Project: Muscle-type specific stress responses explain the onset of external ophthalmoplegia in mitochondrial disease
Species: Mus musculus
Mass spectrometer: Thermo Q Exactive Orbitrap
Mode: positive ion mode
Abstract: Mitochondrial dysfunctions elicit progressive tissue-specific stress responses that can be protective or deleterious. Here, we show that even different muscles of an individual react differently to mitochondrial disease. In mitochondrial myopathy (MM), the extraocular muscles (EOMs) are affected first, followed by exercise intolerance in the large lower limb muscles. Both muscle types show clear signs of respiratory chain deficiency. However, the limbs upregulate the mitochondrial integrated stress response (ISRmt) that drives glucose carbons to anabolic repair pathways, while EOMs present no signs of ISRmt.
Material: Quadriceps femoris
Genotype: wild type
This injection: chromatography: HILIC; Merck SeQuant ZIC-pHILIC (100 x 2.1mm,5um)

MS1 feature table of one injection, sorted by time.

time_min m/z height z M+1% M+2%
12.57 221.149 2.0e5 - - -
12.57 291.640 1.8e5 - - -
12.57 74.097 1.4e5 - - -
12.57 213.094 1.4e5 - - -
12.57 184.181 1.3e5 - - -
12.59 104.071 1.6e6 - - -
12.59 59.061 1.3e6 - - -
12.59 109.076 5.4e5 1 9 -
12.59 211.119 2.2e5 - - -
12.65 83.060 2.4e6 - - -
12.65 104.071 1.9e6 - - -
12.65 436.007 1.5e5 - - -
12.67 355.057 1.1e6 - - -
12.67 240.054 3.3e5 1 10 -
12.67 56.050 1.5e5 - - -
12.67 375.986 1.4e5 - - -
12.69 118.086 2.7e6 - - -
12.69 204.033 8.7e5 1 8 -
12.69 320.020 2.8e5 - - -
12.74 90.091 6.0e5 1 5 -
12.76 284.043 5.5e5 1 9 5
12.76 175.144 5.1e5 1 9 -
12.76 116.011 1.3e5 - - -
12.88 248.161 1.7e5 - - -
12.88 232.166 1.4e5 - - -
12.90 606.084 1.4e5 1 24 -
12.94 301.152 2.7e6 1 10 2
12.98 151.080 2.2e5 - - -
12.98 210.061 1.5e5 - - -
13.00 83.060 2.4e6 - - -
13.00 104.071 2.2e6 - - -
13.00 59.061 1.6e6 - - -
13.00 87.092 8.4e5 1 5 -
13.02 148.097 1.3e6 - - -
13.02 61.040 1.1e6 - - -
13.02 464.081 6.9e5 - - -
13.10 424.102 6.8e5 1 16 -
13.12 148.097 1.3e6 1 7 -
13.16 132.077 2.6e6 - - -
13.16 104.071 1.6e6 - - -
